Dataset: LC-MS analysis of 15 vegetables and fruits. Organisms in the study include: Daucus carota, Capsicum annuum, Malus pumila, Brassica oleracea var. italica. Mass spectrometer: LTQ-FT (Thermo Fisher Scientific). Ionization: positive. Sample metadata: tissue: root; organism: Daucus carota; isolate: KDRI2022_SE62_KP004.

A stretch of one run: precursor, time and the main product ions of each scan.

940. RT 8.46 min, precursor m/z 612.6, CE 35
# m/e,relative abundance
305.2,13
314.3,10
538.9,46
552.1,26
555.6,17
572.1,13
579.2,16
584.7,16
592.8,69
594.9,100

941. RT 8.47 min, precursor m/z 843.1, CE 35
# m/e,relative abundance
763.9,6
775.5,100
824.7,24
825.5,26
826.9,20
827.9,30

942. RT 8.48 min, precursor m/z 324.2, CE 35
# m/e,relative abundance
211.2,1
212.1,2
213.1,2
227.1,1
268.1,33
269.1,100
284.0,3
304.6,1
307.0,3
308.4,1

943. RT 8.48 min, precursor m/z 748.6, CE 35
# m/e,relative abundance
666.2,10
701.7,65
702.6,100
728.5,12

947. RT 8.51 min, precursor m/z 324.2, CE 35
# m/e,relative abundance
212.1,2
213.0,2
268.1,38
269.1,100
307.0,3

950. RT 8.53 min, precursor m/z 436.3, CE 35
# m/e,relative abundance
148.8,4
150.0,14
239.1,7
267.0,4
333.5,6
390.9,16
392.0,100
409.0,12
419.4,9
427.7,9

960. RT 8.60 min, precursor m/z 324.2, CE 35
# m/e,relative abundance
212.0,3
268.1,100

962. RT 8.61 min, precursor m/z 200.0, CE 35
# m/e,relative abundance
83.0,2
96.4,2
98.0,2
111.0,2
112.1,2
158.3,7
158.9,100
172.1,2
181.4,4
182.1,7

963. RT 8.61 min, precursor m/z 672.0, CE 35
# m/e,relative abundance
522.2,63
599.0,51
623.8,100
625.9,70
632.8,42

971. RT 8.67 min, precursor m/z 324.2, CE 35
# m/e,relative abundance
212.0,3
268.1,100
279.0,1

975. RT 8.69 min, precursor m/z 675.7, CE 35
# m/e,relative abundance
614.6,40
615.2,28
617.9,100
625.0,33
639.3,63

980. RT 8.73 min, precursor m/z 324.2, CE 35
# m/e,relative abundance
212.1,4
268.1,100
278.9,1

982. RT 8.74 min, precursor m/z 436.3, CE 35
# m/e,relative abundance
148.8,2
199.1,1
260.3,2
279.0,2
390.9,100
394.8,1
417.7,1
419.0,2

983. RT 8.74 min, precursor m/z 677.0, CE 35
# m/e,relative abundance
602.5,39
612.6,57
659.4,100

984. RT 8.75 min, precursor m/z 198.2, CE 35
# m/e,relative abundance
69.0,33
80.8,40
82.9,100
92.9,32
96.9,84
106.8,46
110.9,32
113.9,35
120.9,35
180.1,34

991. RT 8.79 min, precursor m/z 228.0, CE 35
# m/e,relative abundance
115.9,1
171.1,2
172.0,1
182.0,5
186.8,100
191.1,1
200.1,2
204.8,1
210.1,7
212.1,2

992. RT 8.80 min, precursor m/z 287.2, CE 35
# m/e,relative abundance
149.1,13
162.9,16
199.2,19
205.0,14
223.0,13
224.9,29
227.3,26
245.5,19
260.3,14
269.1,100

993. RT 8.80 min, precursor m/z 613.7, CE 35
# m/e,relative abundance
413.4,82
595.6,100

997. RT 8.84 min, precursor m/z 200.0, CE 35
# m/e,relative abundance
80.8,2
83.9,2
97.1,2
99.9,2
112.0,3
121.9,3
154.0,2
158.8,100
176.8,2
182.0,10

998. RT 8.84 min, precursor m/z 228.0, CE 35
# m/e,relative abundance
149.0,1
170.0,2
171.2,2
182.0,5
186.9,100
200.0,2
204.8,1
209.1,1
210.0,5
213.5,1

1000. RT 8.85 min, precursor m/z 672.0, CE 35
# m/e,relative abundance
323.3,19
486.5,32
571.6,100
625.9,28
636.3,64
653.3,22
654.5,29
671.9,16

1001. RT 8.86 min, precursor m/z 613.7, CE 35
# m/e,relative abundance
385.5,37
492.6,35
498.4,45
504.8,100
551.7,70
570.1,72
572.7,41
586.8,52
596.2,44

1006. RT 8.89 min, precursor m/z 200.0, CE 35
# m/e,relative abundance
82.9,2
84.0,4
96.0,1
97.9,2
112.0,2
158.9,100
172.0,4
176.8,2
182.1,9
183.9,1

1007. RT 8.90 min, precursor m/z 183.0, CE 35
# m/e,relative abundance
104.9,1
123.0,1
141.8,100
159.8,2
165.0,3

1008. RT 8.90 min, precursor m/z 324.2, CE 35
# m/e,relative abundance
212.0,2
213.2,2
241.0,1
268.1,44
269.1,100
283.6,1
307.0,4
309.2,2

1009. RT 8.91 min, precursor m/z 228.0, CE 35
# m/e,relative abundance
182.0,3
186.8,100
193.1,1
199.2,1
200.1,3
204.7,1
209.0,1
210.0,8
211.1,1
212.3,1

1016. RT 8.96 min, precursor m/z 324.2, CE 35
# m/e,relative abundance
211.9,2
213.1,2
268.1,30
269.1,100
283.5,1
307.1,4

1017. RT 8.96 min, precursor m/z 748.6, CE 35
# m/e,relative abundance
749.0,100

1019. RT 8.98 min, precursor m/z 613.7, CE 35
# m/e,relative abundance
297.1,34
307.4,7
309.4,39
371.7,17
473.9,100
497.8,37
568.7,20
587.0,12
596.0,59
613.4,29

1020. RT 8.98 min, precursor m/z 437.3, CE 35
# m/e,relative abundance
177.2,9
297.2,18
391.4,100
392.3,80
395.6,7
401.8,8
409.7,7
413.6,8
418.8,32
428.0,7

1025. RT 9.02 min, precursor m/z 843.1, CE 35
# m/e,relative abundance
696.4,47
787.8,31
794.1,65
806.8,100
816.1,40
825.1,88
843.0,35

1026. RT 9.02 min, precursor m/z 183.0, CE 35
# m/e,relative abundance
105.0,1
122.9,2
141.8,100
159.7,2
165.0,2

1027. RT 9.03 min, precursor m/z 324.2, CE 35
# m/e,relative abundance
212.1,1
213.1,2
268.1,33
269.1,100
307.3,2

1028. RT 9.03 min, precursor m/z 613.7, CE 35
# m/e,relative abundance
324.2,31
413.4,27
528.2,31
555.6,11
568.5,11
596.0,100
597.0,14
613.5,54

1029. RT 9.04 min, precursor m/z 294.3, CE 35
# m/e,relative abundance
118.1,2
127.9,1
173.1,1
248.3,5
249.0,100
252.9,4
253.8,3
257.1,1
266.1,1
276.0,3

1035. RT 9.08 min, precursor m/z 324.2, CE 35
# m/e,relative abundance
212.0,4
268.1,100

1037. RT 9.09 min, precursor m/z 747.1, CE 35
# m/e,relative abundance
647.2,100
682.7,67
729.7,34

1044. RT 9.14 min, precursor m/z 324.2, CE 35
# m/e,relative abundance
212.1,4
268.1,100
279.0,1

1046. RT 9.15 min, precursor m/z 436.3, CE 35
# m/e,relative abundance
149.1,1
260.7,2
278.6,5
377.0,1
390.9,100
415.5,3
419.0,2
421.9,3
436.7,1

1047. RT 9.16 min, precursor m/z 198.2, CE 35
# m/e,relative abundance
68.9,43
80.9,54
82.9,97
94.9,53
96.9,100
106.9,44
110.9,40
113.9,30
120.8,42
128.1,28

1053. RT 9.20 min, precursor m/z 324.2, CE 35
# m/e,relative abundance
212.1,4
268.1,100

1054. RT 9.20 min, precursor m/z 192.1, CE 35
# m/e,relative abundance
83.9,24
118.9,29
146.1,34
147.1,40
148.0,45
150.2,44
151.0,100
164.0,65
171.3,41
174.0,46

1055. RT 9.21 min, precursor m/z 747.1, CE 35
# m/e,relative abundance
414.2,22
683.6,38
699.9,10
718.5,18
724.5,15
726.0,65
728.3,7
730.7,100
732.0,31

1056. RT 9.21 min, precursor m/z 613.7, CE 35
# m/e,relative abundance
397.6,76
451.2,36
492.5,42
500.6,23
540.9,32
566.7,100
568.1,66
582.8,29
585.1,83
585.9,62

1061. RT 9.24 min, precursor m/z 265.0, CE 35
# m/e,relative abundance
223.9,100
241.7,17

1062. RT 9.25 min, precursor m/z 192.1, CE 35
# m/e,relative abundance
119.0,37
146.1,26
147.0,23
148.0,28
149.9,20
151.0,100
163.9,63
171.3,24
174.0,47
180.2,28

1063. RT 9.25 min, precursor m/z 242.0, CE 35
# m/e,relative abundance
182.8,14
195.9,8
200.3,2
200.9,31
213.8,4
218.8,4
221.1,1
223.9,100
241.7,10

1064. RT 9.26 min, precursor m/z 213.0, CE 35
# m/e,relative abundance
126.9,7
148.9,33
166.8,100
169.1,6
171.0,13
171.9,16
182.9,15
192.5,9
194.9,61
201.3,6

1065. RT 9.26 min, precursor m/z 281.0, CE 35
# m/e,relative abundance
235.0,1
239.9,100
249.2,3
257.5,7
263.1,5
265.0,25

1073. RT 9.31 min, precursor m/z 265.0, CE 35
# m/e,relative abundance
223.9,100
241.1,2
241.7,17

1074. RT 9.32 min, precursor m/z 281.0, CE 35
# m/e,relative abundance
235.1,4
237.1,3
238.2,2
239.3,12
239.9,100
249.1,2
257.3,10
263.1,6
265.0,28
267.1,2

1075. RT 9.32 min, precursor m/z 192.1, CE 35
# m/e,relative abundance
83.9,84
118.9,45
147.9,62
149.8,47
150.9,100
156.2,100
163.8,85
171.1,40
174.0,80
180.1,50

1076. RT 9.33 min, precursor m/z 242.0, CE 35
# m/e,relative abundance
182.9,52
196.0,31
197.8,2
200.0,5
200.9,100
214.0,8
218.7,9
223.9,79
233.2,1
241.9,7

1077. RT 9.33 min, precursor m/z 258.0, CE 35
# m/e,relative abundance
198.9,100
202.7,2
211.9,14
216.2,8
216.9,56
229.3,4
230.1,2
234.7,8
239.1,2
239.9,8

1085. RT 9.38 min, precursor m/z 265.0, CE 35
# m/e,relative abundance
223.9,100
241.6,18

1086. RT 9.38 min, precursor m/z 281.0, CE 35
# m/e,relative abundance
234.9,19
236.8,16
239.1,19
240.0,97
249.1,12
252.9,11
263.0,14
265.0,100
271.1,6
281.0,8

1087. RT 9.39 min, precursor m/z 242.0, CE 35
# m/e,relative abundance
182.8,49
196.0,26
197.8,3
199.0,1
200.9,100
213.8,8
218.1,2
218.9,9
223.9,20
241.9,2

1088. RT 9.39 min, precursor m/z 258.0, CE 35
# m/e,relative abundance
198.9,100
211.9,11
214.1,4
215.0,2
216.8,25
230.0,1
235.0,5
239.2,2
240.0,7
248.3,2

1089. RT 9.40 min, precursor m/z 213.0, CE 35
# m/e,relative abundance
148.9,79
154.9,10
167.0,37
168.9,14
171.0,21
171.9,13
183.0,42
184.9,19
195.0,100
212.8,5

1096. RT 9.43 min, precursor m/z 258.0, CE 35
# m/e,relative abundance
198.9,100
201.1,1
212.1,8
214.0,1
216.7,28
229.8,1
234.4,2
235.0,2
240.0,9
257.8,2
